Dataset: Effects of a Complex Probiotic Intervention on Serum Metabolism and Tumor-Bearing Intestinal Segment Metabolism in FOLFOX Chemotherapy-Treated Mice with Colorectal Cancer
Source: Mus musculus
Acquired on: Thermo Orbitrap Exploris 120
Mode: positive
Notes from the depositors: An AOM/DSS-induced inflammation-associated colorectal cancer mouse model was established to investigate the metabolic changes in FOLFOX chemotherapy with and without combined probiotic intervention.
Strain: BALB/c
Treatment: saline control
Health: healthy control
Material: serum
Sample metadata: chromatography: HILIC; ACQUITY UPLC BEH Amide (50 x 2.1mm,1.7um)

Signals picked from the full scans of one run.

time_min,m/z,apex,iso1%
0.94,524.371,2.7e5,32
0.94,300.253,2.0e5,-
0.94,175.050,1.7e5,-
0.94,601.278,1.4e5,-
0.94,907.529,1.4e5,-
0.94,351.145,1.1e5,-
0.94,791.413,1.1e5,-
0.94,803.633,9.1e4,-
0.94,921.593,8.5e4,-
0.94,721.558,8.5e4,-
0.94,852.641,8.4e4,-
0.94,230.092,8.0e4,-
0.94,219.174,7.9e4,-
0.94,433.284,7.1e4,-
0.95,130.159,8.2e5,-
0.95,289.064,5.8e5,-
0.95,130.065,4.4e5,-
0.95,222.058,4.1e5,-
0.95,130.050,1.9e5,-
0.95,139.042,1.1e5,-
0.95,473.267,1.1e5,-
0.95,872.560,9.9e4,-
0.95,430.377,9.0e4,-
0.95,722.567,8.2e4,-
0.95,180.102,7.1e4,-
0.96,150.113,2.4e6,6
0.96,88.076,1.4e6,5
0.96,120.066,1.1e6,-
0.96,122.081,6.5e5,-
0.96,186.066,2.4e5,-
0.96,204.077,1.5e5,-
0.96,292.158,1.4e5,-
0.96,547.244,1.3e5,-
0.96,243.010,1.1e5,-
0.96,361.129,9.6e4,-
0.96,619.287,9.6e4,-
0.96,485.288,8.1e4,-
0.98,321.060,6.5e5,11
0.98,305.085,4.1e5,-
0.98,636.315,1.3e5,-
0.98,184.003,1.2e5,-
0.98,500.190,1.1e5,-
0.98,596.416,1.0e5,-
0.98,141.102,7.4e4,-
0.99,151.062,7.5e5,-
0.99,226.069,9.1e4,-
0.99,234.088,7.8e4,-
0.99,97.028,7.3e4,-
1.00,138.055,5.2e5,-
1.00,283.104,5.1e5,-
1.00,186.076,4.4e5,-
1.00,829.680,1.4e5,-
1.00,144.066,9.9e4,-
1.01,140.002,6.6e5,-
1.01,171.149,6.6e5,-
1.01,114.091,6.1e5,-
1.01,103.039,1.9e5,-
1.01,453.344,1.2e5,-
1.01,585.477,9.0e4,-
1.01,88.112,8.2e4,-
1.01,98.060,7.0e4,-
1.01,205.061,6.9e4,-
1.02,757.591,1.5e5,-
1.02,650.440,1.4e5,-
1.02,155.118,6.8e4,-
1.03,97.040,2.0e5,-
1.03,517.205,1.2e5,-
1.03,152.071,8.9e4,-
1.03,364.142,7.2e4,-
1.03,117.066,6.7e4,-
1.04,222.020,1.6e6,-
1.04,176.071,1.6e6,13
1.04,104.107,4.8e5,-
1.04,90.055,3.8e5,-
1.04,181.029,3.8e5,-
1.04,233.092,3.1e5,-
1.04,375.130,2.7e5,-
1.04,158.013,2.7e5,-
1.04,100.076,2.4e5,-
1.04,206.081,2.2e5,-
1.04,257.090,2.0e5,-
1.04,273.064,2.0e5,-
1.04,418.165,1.9e5,-
1.04,401.149,1.7e5,-
1.04,98.071,1.7e5,-
1.04,224.017,1.4e5,-
1.04,98.975,1.3e5,-
1.04,107.967,1.2e5,-
1.04,161.071,9.1e4,-
1.04,123.941,8.3e4,-
1.04,120.081,7.5e4,-
1.04,118.069,7.3e4,-
1.04,280.163,7.1e4,-
1.04,687.202,6.9e4,-
1.05,206.046,1.3e6,-
1.05,160.060,5.1e5,-
1.05,200.997,1.7e5,-
1.05,158.973,1.6e5,-
1.05,139.915,1.6e5,-
1.05,234.101,1.3e5,-
1.05,137.107,1.3e5,-
1.05,142.035,9.0e4,-
1.05,176.983,8.5e4,-
1.05,70.029,8.1e4,-
1.05,126.066,7.9e4,-
1.05,251.103,7.1e4,-
1.05,311.183,6.9e4,-
1.05,319.119,6.0e4,-
1.07,139.050,3.3e6,8
1.07,199.001,4.4e5,-
1.07,352.321,7.1e4,-
1.07,89.079,6.2e4,-
1.08,199.999,2.9e5,-
1.08,165.051,2.3e5,-
1.08,277.069,2.0e5,-
1.08,252.003,1.8e5,-
1.08,174.055,1.4e5,-
1.08,480.309,1.0e5,-
1.08,293.029,1.0e5,-
1.08,644.495,1.0e5,-
1.08,157.975,1.0e5,-
1.08,172.153,8.0e4,-
1.08,745.593,7.9e4,-
1.08,270.013,7.2e4,-
1.08,353.161,6.7e4,-
1.09,512.468,4.3e5,36
1.09,174.185,4.0e5,-
1.09,87.055,2.6e5,-
1.09,776.559,2.2e5,-
1.09,227.075,1.4e5,-
1.09,386.200,1.1e5,-
1.09,131.082,8.8e4,-
1.09,190.098,8.0e4,-
1.09,175.985,7.4e4,-
1.09,538.484,7.2e4,-
1.09,142.086,5.8e4,-
1.10,249.028,4.0e5,-
1.10,253.141,1.1e5,-
1.11,375.037,1.6e5,-
1.11,331.205,7.0e4,-
1.11,128.107,6.7e4,-
1.12,136.062,5.3e5,-
1.12,243.098,4.8e5,-
1.12,409.199,4.4e5,21
1.12,162.066,3.9e5,-
1.12,204.086,2.1e5,-
1.12,829.620,1.6e5,40
1.12,213.077,1.4e5,-
1.12,300.144,1.4e5,-
1.12,266.010,9.6e4,-
1.12,259.054,8.2e4,-
1.12,276.196,8.1e4,-
1.12,511.455,7.8e4,-
1.13,324.059,6.0e5,-
1.13,416.301,5.5e5,23
1.13,307.108,4.0e5,-
1.13,554.324,3.8e5,36
1.13,308.085,3.1e5,-
1.13,510.356,2.9e5,-
1.13,340.991,2.4e5,-
1.13,424.342,2.4e5,-
1.13,291.113,2.2e5,-
1.13,401.266,1.9e5,-
1.13,475.199,1.8e5,-
1.13,113.046,1.6e5,-
1.13,482.324,1.5e5,-
1.13,325.017,1.5e5,-
1.13,351.134,1.2e5,-
1.13,459.225,1.0e5,-
1.13,239.139,1.0e5,-
1.13,478.293,9.3e4,-
1.13,230.093,7.4e4,-
1.14,267.059,6.3e5,-
1.14,112.896,4.6e5,-
1.14,127.098,3.6e5,-
1.14,165.066,2.1e5,-
1.14,337.142,1.8e5,-
1.14,169.061,1.8e5,-
1.14,339.134,1.6e5,-
1.14,530.324,1.5e5,-
1.14,417.241,1.5e5,-
1.14,353.232,1.4e5,-
1.14,397.161,1.3e5,-
1.14,351.217,1.2e5,-
1.14,89.035,1.0e5,-
1.15,154.061,2.6e6,7
1.15,286.103,2.2e6,12
1.15,129.066,1.6e6,6
1.15,159.076,1.5e6,6
1.15,363.217,1.0e6,22
1.15,335.222,5.7e5,23
1.15,79.230,5.2e5,-
1.15,220.108,4.9e5,-
1.15,112.050,3.7e5,-
1.15,96.922,3.4e5,-
1.15,317.211,3.1e5,-
1.15,210.134,3.0e5,-
1.15,85.028,2.8e5,-
1.15,150.076,2.5e5,-
1.15,231.088,2.1e5,-
1.15,454.293,2.1e5,-
1.15,132.066,2.0e5,-
1.15,80.948,2.0e5,-
1.15,304.108,1.6e5,-
1.15,114.893,1.3e5,-
1.15,484.436,1.2e5,-
1.15,213.148,1.2e5,-
1.15,571.461,9.8e4,-
1.15,508.340,9.8e4,-
1.15,837.677,9.7e4,-
1.15,299.200,9.3e4,-
1.15,89.738,9.0e4,-
1.15,173.067,8.4e4,-
1.17,245.077,1.9e6,10
1.17,733.996,1.5e6,-
1.17,257.113,1.2e6,14
1.17,343.263,1.0e6,23
1.17,79.008,6.8e5,-
1.17,79.452,6.1e5,-
1.17,203.081,6.1e5,-
1.17,730.002,6.1e5,-
1.17,743.096,4.5e5,-
1.17,343.005,4.2e5,-
1.17,739.987,3.6e5,-
1.17,361.274,3.0e5,-
1.17,510.452,2.2e5,-
1.17,362.974,2.0e5,-
1.17,368.078,1.9e5,-
1.17,262.103,1.9e5,-
1.17,91.966,1.8e5,-
1.17,728.005,1.8e5,-
1.17,282.279,1.7e5,-
1.17,199.970,1.7e5,-
1.17,181.999,1.7e5,-
1.17,291.999,1.7e5,-
1.17,305.976,1.6e5,-
1.17,346.999,1.5e5,-
1.17,313.078,1.3e5,-
1.17,325.252,1.2e5,-
1.17,120.056,9.3e4,-
1.17,827.703,8.5e4,-
1.17,527.435,8.1e4,-
1.18,735.993,1.2e6,-
1.18,731.999,1.2e6,-
1.18,741.099,6.2e5,-
1.18,358.980,5.6e5,-
1.18,718.021,5.4e5,-
1.18,716.024,4.6e5,-
1.18,720.019,4.3e5,-
1.18,360.976,4.1e5,-
1.18,745.093,3.0e5,-
1.18,290.002,2.8e5,-
1.18,356.982,2.7e5,-
1.18,714.029,2.7e5,-
1.18,366.081,2.7e5,-
1.18,396.311,2.5e5,-
1.18,341.008,2.3e5,-
1.18,197.973,2.1e5,-
1.18,288.005,2.0e5,-
1.18,498.324,9.2e4,-
1.19,737.990,6.8e5,-
1.19,739.101,5.9e5,-
1.19,737.104,2.5e5,-
1.19,183.996,1.8e5,-
1.19,841.716,1.2e5,-
1.19,241.086,9.1e4,-
1.20,230.046,5.3e5,-
1.20,558.051,2.0e5,-
1.20,156.984,1.8e5,-
1.20,882.545,1.6e5,-
1.20,205.075,1.4e5,-
1.21,606.061,7.0e5,-
1.21,419.552,4.2e5,-
1.21,549.064,3.7e5,-
1.21,312.547,2.2e5,-
1.21,563.523,2.0e5,-
1.21,551.561,1.9e5,-
1.21,421.549,1.9e5,-
1.21,888.088,1.1e5,-
1.22,1035.080,4.9e5,-
1.22,608.058,4.8e5,-
1.22,229.082,4.0e5,-
1.22,417.555,3.5e5,-
1.22,420.551,3.3e5,-
1.22,713.567,2.6e5,-
1.22,365.550,2.4e5,-
1.22,364.551,2.1e5,-
1.22,711.569,2.1e5,-
1.22,554.557,1.9e5,-
1.22,1088.749,1.3e5,-
1.23,247.092,2.0e6,11
1.23,115.050,1.6e6,-
1.23,442.059,1.5e6,16
1.23,289.041,1.3e6,-
1.23,660.063,1.2e6,-
1.23,450.048,1.2e6,-
1.23,389.056,9.7e5,-
1.23,503.051,8.7e5,-
1.23,78.786,8.5e5,-
1.23,656.069,6.0e5,-
1.23,603.065,5.7e5,63
1.23,1111.590,3.9e5,-
1.23,869.080,3.8e5,-
1.23,452.045,3.3e5,-
1.23,345.002,3.3e5,-
1.23,872.576,3.3e5,-
1.23,874.574,3.0e5,-
1.23,1031.086,2.9e5,-
1.23,875.571,2.8e5,-
1.23,211.071,2.8e5,-
1.23,722.016,2.7e5,-
1.23,552.560,2.7e5,-
1.23,977.085,2.6e5,-
1.23,291.038,2.5e5,-
1.23,449.048,2.3e5,-
1.23,714.997,2.3e5,-
1.23,723.531,2.3e5,-
1.23,88.064,2.2e5,-
1.23,714.981,2.2e5,-
1.23,654.072,1.8e5,-
1.23,1109.592,1.8e5,-
1.23,1088.083,1.7e5,-
1.23,416.556,1.7e5,-
1.23,926.079,1.7e5,-
1.23,343.041,1.6e5,-
1.23,666.055,1.6e5,-
1.23,884.537,1.5e5,-
1.23,269.074,1.4e5,-
1.23,883.540,1.4e5,-
1.23,207.072,1.3e5,-
1.23,394.048,1.3e5,-
1.23,600.468,1.3e5,-
1.23,180.037,1.2e5,-
1.23,178.040,1.1e5,-
1.23,954.578,1.0e5,-
1.23,1068.416,9.6e4,-
1.24,1198.085,3.3e6,13
1.24,721.055,2.6e6,6
1.24,181.037,2.5e6,-
1.24,499.057,2.4e6,8
1.24,554.057,2.2e6,57
1.24,393.050,2.1e6,-
1.24,79.230,2.0e6,-
1.24,551.061,1.9e6,-
1.24,79.008,1.7e6,-
1.24,819.073,1.7e6,12
1.24,79.452,1.6e6,-
1.24,344.041,1.3e6,-
1.24,115.063,1.3e6,-
1.24,817.076,1.2e6,-
1.24,550.062,1.2e6,-
1.24,871.077,1.2e6,-
1.24,79.674,8.7e5,-
1.24,662.060,8.4e5,-
1.24,980.080,8.2e5,75
1.24,232.043,7.8e5,-
1.24,870.079,7.7e5,-
1.24,339.047,7.4e5,-
1.24,495.062,7.3e5,-
1.24,1113.587,6.7e5,95
1.24,978.083,5.8e5,94
1.24,1186.103,5.7e5,-
1.24,341.044,4.8e5,-
1.24,418.553,4.7e5,-
1.24,337.050,4.3e5,-
1.24,984.074,3.6e5,59
1.24,1032.084,3.6e5,-
1.24,397.044,3.4e5,-
1.24,79.896,3.4e5,-
1.24,505.047,3.0e5,-
1.24,1118.579,2.5e5,55
1.24,346.038,2.2e5,-
1.24,715.146,2.2e5,-
1.24,998.412,2.2e5,-
1.24,722.533,1.9e5,-
1.24,78.564,1.9e5,-
1.24,286.044,1.9e5,-
1.24,877.564,1.9e5,-
1.24,97.028,1.8e5,-
1.24,1071.081,1.6e5,-
1.24,561.526,1.6e5,-
1.24,141.067,1.6e5,-
1.24,506.324,1.5e5,-
1.24,819.738,1.5e5,134
1.24,132.899,1.5e5,-
1.24,564.522,1.5e5,-
1.24,98.096,1.3e5,-
1.24,1193.590,1.3e5,108
1.24,741.985,1.3e5,-
1.24,80.118,1.0e5,-
1.25,227.125,3.2e6,8
1.25,448.051,3.1e6,-
1.25,552.060,2.7e6,-
1.25,716.061,2.6e6,-
1.25,553.058,2.2e6,-
1.25,391.053,2.2e6,-
1.25,873.075,2.1e6,-
1.25,874.073,2.1e6,80
1.25,497.059,2.0e6,-
1.25,872.076,1.9e6,-
